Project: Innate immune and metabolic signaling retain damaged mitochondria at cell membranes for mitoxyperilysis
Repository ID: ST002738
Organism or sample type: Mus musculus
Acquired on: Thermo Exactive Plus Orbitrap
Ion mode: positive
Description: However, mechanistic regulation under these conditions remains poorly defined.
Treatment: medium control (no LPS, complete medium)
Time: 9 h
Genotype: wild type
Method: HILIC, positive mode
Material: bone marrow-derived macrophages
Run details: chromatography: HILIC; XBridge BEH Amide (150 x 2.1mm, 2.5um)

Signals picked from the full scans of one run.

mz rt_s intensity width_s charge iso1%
365.1923 317 5.2e5 21 - -
129.1021 317 4.3e5 11 - -
752.5557 317 4.0e5 14 - -
740.5545 317 3.9e5 11 - -
630.5521 317 3.3e5 14 - -
115.1229 317 3.3e5 32 - -
716.5564 317 3.0e5 9 - -
601.5183 317 3.0e5 16 - -
749.5268 317 2.9e5 9 - -
790.5337 317 2.8e5 14 - -
774.5982 317 2.8e5 14 - -
769.5889 317 2.5e5 11 - -
212.1755 317 2.5e5 21 - -
773.5256 317 2.2e5 9 - -
754.5323 319 3.2e6 18 1 48
437.2347 319 2.8e6 9 - -
432.2794 319 2.4e6 9 - -
704.5198 319 2.3e6 14 1 38
603.5337 319 1.6e6 14 1 40
728.5180 319 1.5e6 14 1 40
746.6038 319 1.5e6 11 1 42
476.3058 319 1.4e6 7 - -
718.5721 319 1.1e6 14 1 43
756.5506 319 8.6e5 14 1 52
881.5112 319 8.3e5 14 1 60
460.3107 319 8.0e5 13 - -
167.0789 319 7.0e5 18 - -
726.5022 319 7.0e5 11 - -
718.5360 319 6.8e5 18 1 56
213.1958 319 5.9e5 25 - -
103.9555 319 5.7e5 37 - -
766.5333 319 5.5e5 18 1 55
720.5524 319 5.3e5 11 1 49
577.5181 319 5.2e5 21 - -
752.5167 319 5.0e5 16 1 46
883.5287 319 5.0e5 11 - -
201.0886 319 4.7e5 25 - -
441.2966 319 4.3e5 18 - -
857.5111 319 4.1e5 14 1 73
888.5642 319 4.1e5 11 - -
575.5021 319 3.8e5 11 - -
692.5563 319 3.5e5 14 - -
880.5877 319 3.2e5 16 - -
198.1598 319 3.0e5 25 - -
742.5355 319 2.9e5 14 - -
885.5433 321 2.0e6 14 1 59
165.1384 321 1.3e6 42 - -
168.1229 321 1.3e6 9 - -
746.5678 321 1.2e6 16 1 51
724.5245 321 9.3e5 16 1 50
768.5496 321 7.8e5 16 1 40
130.1589 321 7.7e5 32 - -
859.5273 321 6.7e5 18 1 50
520.3322 321 6.6e5 7 - -
186.9951 321 4.8e5 16 - -
812.5390 321 4.2e5 16 1 50
193.1310 321 4.2e5 23 - -
740.5184 321 3.9e5 18 - -
762.5249 321 3.6e5 12 - -
790.5557 321 3.6e5 18 1 44
105.9537 321 3.5e5 30 - -
784.5072 321 3.4e5 14 - -
132.9871 321 3.1e5 14 - -
728.5562 321 3.0e5 16 - -
788.5403 321 2.9e5 16 - -
863.5607 321 2.9e5 11 - -
726.5406 321 2.7e5 11 - -
722.5084 321 2.7e5 16 - -
153.0633 321 2.5e5 30 - -
146.9802 324 1.6e6 34 - -
80.9478 324 1.6e6 25 - -
678.5038 324 1.3e6 14 1 36
744.5518 324 9.8e5 18 1 39
80.0493 324 8.6e5 12 - -
702.5406 324 7.2e5 16 1 36
79.0414 324 6.7e5 12 - -
82.9448 324 5.8e5 23 - -
254.2221 324 5.7e5 23 - -
700.4863 324 5.6e5 9 - -
425.2136 324 4.9e5 21 - -
537.2590 324 4.2e5 12 - -
564.3576 324 3.7e5 9 - -
569.3129 324 3.3e5 9 - -
700.5247 324 3.1e5 11 - -
78.0336 324 2.6e5 12 - -
716.5200 324 2.6e5 16 - -
605.5501 324 2.4e5 14 - -
129.0528 326 1.9e6 25 - -
159.1490 326 1.1e6 34 - -
123.0907 326 6.5e5 12 - -
121.9661 326 3.4e5 32 - -
128.0704 326 3.4e5 16 - -
74.0898 326 3.1e5 57 - -
489.3031 328 2.9e5 18 - -
76.0392 331 1.5e6 30 - -
138.0912 331 1.2e6 19 - -
119.0814 331 7.6e5 25 - -
86.0837 331 7.4e5 25 - -
103.0865 331 5.0e5 25 - -
257.0989 331 4.7e5 9 - -
291.1461 331 3.5e5 21 - -
129.1384 331 2.6e5 30 - -
164.0428 333 3.1e5 28 - -
74.0898 335 4.4e5 21 - -
74.1025 335 3.6e5 12 - -
74.1028 335 3.3e5 23 - -
74.1131 338 8.9e5 16 - -
99.0916 338 5.3e5 23 - -
107.9667 340 6.5e5 30 - -
74.0900 340 3.3e5 14 - -
83.0490 342 7.8e5 16 - -
156.1889 342 3.8e5 12 - -
160.0742 342 2.3e5 76 - -
109.0756 342 2.3e5 16 - -
157.1352 345 9.6e5 16 - -
74.0795 345 7.5e5 25 - -
139.1116 345 4.5e5 16 - -
75.0551 345 2.4e5 127 - -
72.0682 347 2.7e6 44 - -
125.0827 347 2.1e6 30 - -
69.0699 347 2.4e5 14 - -
125.0819 351 1.6e6 9 - -
124.1237 356 2.2e5 16 - -
257.1843 358 3.9e5 25 3 30
74.1136 358 3.3e5 14 - -
197.1031 358 2.2e5 64 - -
243.1822 361 4.7e5 16 2 43
485.3575 361 3.3e5 16 - -
126.0934 361 2.9e5 28 - -
115.0752 361 2.8e5 46 - -
169.0843 361 2.5e5 37 - -
384.7708 365 2.3e6 23 2 49
74.1131 365 7.9e5 23 - -
256.8497 365 7.0e5 21 - -
124.1229 365 3.1e5 25 - -
768.5329 365 2.7e5 18 1 45
176.1054 368 2.6e6 21 - -
202.1085 368 1.5e6 62 1 13
181.1081 368 5.3e5 74 - -
99.0790 368 5.2e5 30 - -
111.0803 368 2.4e5 67 - -
135.0789 370 2.0e6 18 - -
95.0239 370 6.4e5 30 - -
111.0664 370 3.4e5 62 - -
161.0820 372 2.3e6 88 - -
125.0830 372 2.1e6 30 1 8
125.0838 372 1.8e6 16 1 10
136.0868 372 1.7e6 138 1 9
269.2467 372 1.5e6 88 1 19
124.0763 372 1.3e6 25 - -
166.0973 372 1.1e6 127 1 11
126.0660 372 8.4e5 102 - -
265.2518 372 5.6e5 74 - -
162.0898 372 5.1e5 44 - -
166.1085 372 4.4e5 14 - -
165.1133 372 4.2e5 37 - -
295.2622 372 4.2e5 71 1 25
299.2935 372 4.1e5 39 1 21
243.1346 372 2.8e5 74 - -
109.0759 372 2.8e5 18 - -
94.0524 379 1.6e6 9 - -
112.0630 379 8.1e5 9 - -
526.3605 379 7.2e5 16 2 56
112.0868 379 6.4e5 23 - -
140.0579 379 5.8e5 9 - -
111.0790 379 3.1e5 21 - -
86.0599 379 2.7e5 211 - -
142.0610 379 2.7e5 153 - -
83.0365 379 2.3e5 48 - -
201.1595 381 1.0e6 18 1 10
217.1543 381 3.2e5 16 - -
177.1088 381 2.8e5 55 - -
127.1309 381 2.3e5 118 - -
102.0549 384 2.3e6 16 - -
351.2421 384 8.8e5 21 3 54
74.1131 384 8.6e5 18 - -
238.2271 384 4.1e5 16 - -
183.1620 384 4.1e5 30 - -
74.0894 384 4.0e5 12 - -
169.1333 384 2.6e5 44 - -
114.1106 384 2.2e5 104 - -
157.1698 386 1.9e6 202 1 10
74.0794 386 7.7e5 41 - -
215.1750 386 4.9e5 21 - -
203.1387 386 4.9e5 21 - -
213.1594 386 4.5e5 16 - -
188.1411 388 6.9e5 21 - -
125.0708 388 5.7e5 11 - -
148.0868 388 3.5e5 60 - -
74.0894 388 2.7e5 23 - -
147.0789 388 2.6e5 55 - -
111.0552 388 2.5e5 21 - -
227.1749 388 2.4e5 58 - -
82.0719 388 2.2e5 46 - -
107.0603 390 3.2e6 16 1 7
101.0345 390 3.0e6 88 - -
98.0474 390 2.8e6 12 - -
137.0947 390 2.4e6 44 1 9
112.0504 390 2.3e6 51 - -
165.0769 390 2.0e6 44 1 7
68.0495 390 1.7e6 12 - -
156.0766 390 1.6e6 9 - -
94.0524 390 1.4e6 12 - -
138.0661 390 1.2e6 51 - -
74.0601 390 1.2e6 18 - -
113.0708 390 1.0e6 44 - -
149.0946 390 9.8e5 21 - -
87.0440 390 9.6e5 44 - -
121.0634 390 8.3e5 88 - -
115.0501 390 8.0e5 74 - -
145.1222 390 7.8e5 141 - -
95.0603 390 7.6e5 69 - -
83.0239 390 7.5e5 16 - -
96.0555 390 6.8e5 12 - -
100.0392 390 6.7e5 14 - -
72.0444 390 4.9e5 21 - -
69.0447 390 4.9e5 16 - -
79.0290 390 4.1e5 21 - -
180.0959 390 4.0e5 58 - -
108.0681 390 3.9e5 46 - -
66.0339 390 3.4e5 51 - -
109.1011 390 3.3e5 46 - -
153.0769 390 2.9e5 57 - -
111.1167 390 2.9e5 41 - -
97.0634 390 2.8e5 21 - -
126.0934 390 2.6e5 46 - -
114.0661 390 2.3e5 76 - -
124.0505 393 1.0e6 18 - -
96.0681 393 4.1e5 46 - -
74.1135 395 6.5e5 14 - -
74.0894 397 2.7e5 16 - -
74.1031 400 3.1e5 16 - -
312.2887 402 4.9e5 62 - -
610.1818 402 2.2e5 101 - -
74.1131 404 7.6e5 32 - -
238.2272 404 3.9e5 128 - -
165.1133 404 2.6e5 9 - -
73.0761 404 2.6e5 11 - -
74.1031 407 3.2e5 37 - -
74.0795 409 7.3e5 12 - -
134.0810 411 6.0e5 32 - -
346.2213 414 2.1e6 28 1 18
116.0705 416 2.6e5 37 - -
256.8499 416 2.2e5 19 - -
124.0763 418 1.1e6 21 - -
83.0495 418 5.4e5 19 - -
97.0760 421 1.9e6 35 - -
94.0525 421 1.8e6 9 - -
110.0712 421 1.2e6 141 - -
112.0630 421 1.0e6 9 - -
100.0392 421 7.4e5 12 - -
86.0429 421 6.6e5 16 - -
140.0579 421 5.5e5 12 - -
93.0447 421 2.8e5 9 - -
175.0977 421 2.7e5 56 - -
95.0855 421 2.6e5 23 - -
97.0647 421 2.6e5 44 - -
176.1055 423 2.3e6 11 1 9
122.0712 423 1.9e6 150 - -
125.0839 423 1.8e6 12 1 7
135.0789 423 1.7e6 12 - -
120.0556 423 1.2e6 74 - -
138.1025 423 9.7e5 138 - -
243.1697 423 9.0e5 90 - -
164.1010 423 8.9e5 90 - -
137.0821 423 8.7e5 44 - -
151.0977 423 6.1e5 28 - -
154.0973 423 5.6e5 138 - -
150.1024 423 5.4e5 56 - -
168.0959 423 4.5e5 37 - -
238.1544 423 4.3e5 118 - -
134.0711 423 4.2e5 35 - -
165.1133 423 4.0e5 70 - -
119.0854 423 3.9e5 44 - -
190.1085 423 3.6e5 25 - -
237.2207 423 2.9e5 129 - -
162.0853 423 2.7e5 87 - -
326.2679 423 2.6e5 60 - -
152.0817 423 2.4e5 12 - -
282.1803 423 2.4e5 12 - -
97.0396 423 2.3e5 46 - -
126.0934 423 2.2e5 9 - -
154.0609 423 2.2e5 69 - -
123.1148 423 2.2e5 16 - -
147.0790 425 2.2e5 53 - -
189.1132 425 2.2e5 74 - -
74.1131 430 6.6e5 9 - -
104.0705 432 2.8e6 16 1 4
109.0759 432 3.1e5 46 - -
227.1113 437 9.7e5 14 - -
229.1092 437 9.5e5 14 - -
74.1135 437 6.3e5 16 - -
74.0799 437 6.2e5 26 - -
74.0896 437 2.5e5 26 - -
725.3666 437 2.2e5 12 - -
100.0504 439 3.5e5 145 - -
150.0854 439 3.4e5 39 - -
125.0959 439 2.2e5 7 - -
415.2105 444 7.7e5 77 - -
194.1538 444 3.9e5 39 - -
567.2810 444 3.3e5 14 - -
432.2372 444 3.1e5 79 - -
565.2834 444 3.0e5 14 - -
176.0929 444 2.6e5 60 - -
109.0759 444 2.4e5 12 - -
126.1024 446 1.1e6 42 1 8
112.0868 446 6.3e5 12 - -
140.1181 446 4.1e5 90 - -
87.0552 446 3.7e5 86 - -
153.1133 446 2.2e5 56 - -
485.3577 448 1.2e6 21 1 32
797.5273 448 2.7e5 12 1 45
124.1231 448 2.5e5 26 - -
243.1823 451 2.7e6 21 2 25
339.2883 451 1.2e6 14 1 22
460.2685 451 8.9e5 58 1 25
74.1131 451 6.6e5 19 - -
74.1028 451 2.9e5 56 - -
125.0838 453 1.5e6 26 - -
384.7710 453 9.7e5 25 2 40
521.3345 453 3.9e5 21 1 39
256.8498 453 3.2e5 25 - -
313.2728 453 2.4e5 14 - -
74.0795 458 7.7e5 61 - -
127.0613 458 2.3e5 16 - -
128.0817 460 2.7e5 104 - -
109.0759 462 2.4e5 9 - -
84.0556 465 2.4e6 12 - -
125.0837 465 1.4e6 23 1 9
74.0798 465 6.9e5 19 - -
74.1133 465 6.7e5 42 - -
142.0974 465 2.9e5 54 - -
74.0897 465 2.9e5 16 - -
124.1235 465 2.6e5 42 - -
165.0770 467 1.2e6 39 - -
119.0815 467 5.6e5 83 - -
126.0935 467 2.8e5 53 - -
74.1129 469 6.9e5 14 - -
175.0340 469 3.0e5 14 - -
240.1800 471 1.4e6 21 1 11
133.0858 471 3.6e5 25 - -
86.0838 476 5.0e5 58 - -
74.0898 476 2.4e5 46 - -
102.0661 476 2.2e5 93 - -
109.0759 476 2.2e5 18 - -
399.0263 481 9.0e5 16 1 22
377.0444 481 2.4e5 19 - -
151.0964 483 2.3e6 25 - -
90.0549 483 1.6e6 16 - -
257.1853 483 8.0e5 51 1 14
360.2371 483 6.8e5 80 1 19
168.1229 483 3.6e5 25 - -
74.1034 483 3.5e5 9 - -
196.1541 483 2.5e5 28 - -
456.9851 483 2.3e5 14 - -
118.1419 483 2.2e5 91 - -
208.1905 485 1.6e6 106 - -
239.1484 488 1.4e6 28 1 12
284.2060 488 7.3e5 23 - -
472.2685 488 2.9e5 7 - -
261.1302 490 1.4e6 21 1 10
83.0495 490 2.6e5 14 - -
771.5117 492 4.2e5 16 1 44
74.1133 497 5.2e5 28 - -
226.1434 499 3.5e5 96 - -
165.0770 499 3.1e5 17 - -
305.1563 502 6.2e5 26 - -
283.1744 502 5.2e5 23 - -
328.2321 502 4.8e5 21 - -
300.2008 502 4.7e5 28 - -
74.0895 502 2.6e5 28 - -
372.2921 504 3.2e5 17 - -
108.0556 504 2.9e5 17 - -
104.0237 506 4.4e5 43 - -
428.3548 506 2.3e5 24 - -
141.1022 509 6.1e5 36 - -
754.5326 509 2.4e5 52 1 61
367.1318 511 3.0e5 28 - -
718.5361 511 2.8e5 52 1 45
219.9407 511 2.6e5 66 - -
221.9377 511 2.5e5 38 - -
372.2582 511 2.2e5 19 - -
732.5518 514 1.3e6 33 - -
344.2270 514 8.1e5 14 1 15
349.1823 514 6.2e5 14 - -
226.1798 514 4.2e5 9 - -
152.0566 514 3.9e5 69 - -
69.0448 514 2.3e5 19 - -
734.5684 516 4.1e5 64 1 59
89.0709 516 2.4e5 98 - -
744.5519 516 2.2e5 50 1 54
86.0793 516 2.2e5 77 - -
316.2110 518 1.2e6 9 - -
309.1114 518 8.3e5 12 - -
704.5202 518 7.6e5 29 1 43
736.5408 518 5.3e5 135 - -
103.0865 518 5.1e5 73 - -
437.1926 518 3.1e5 19 - -
473.2639 518 3.0e5 17 - -
74.0792 518 2.7e5 21 - -
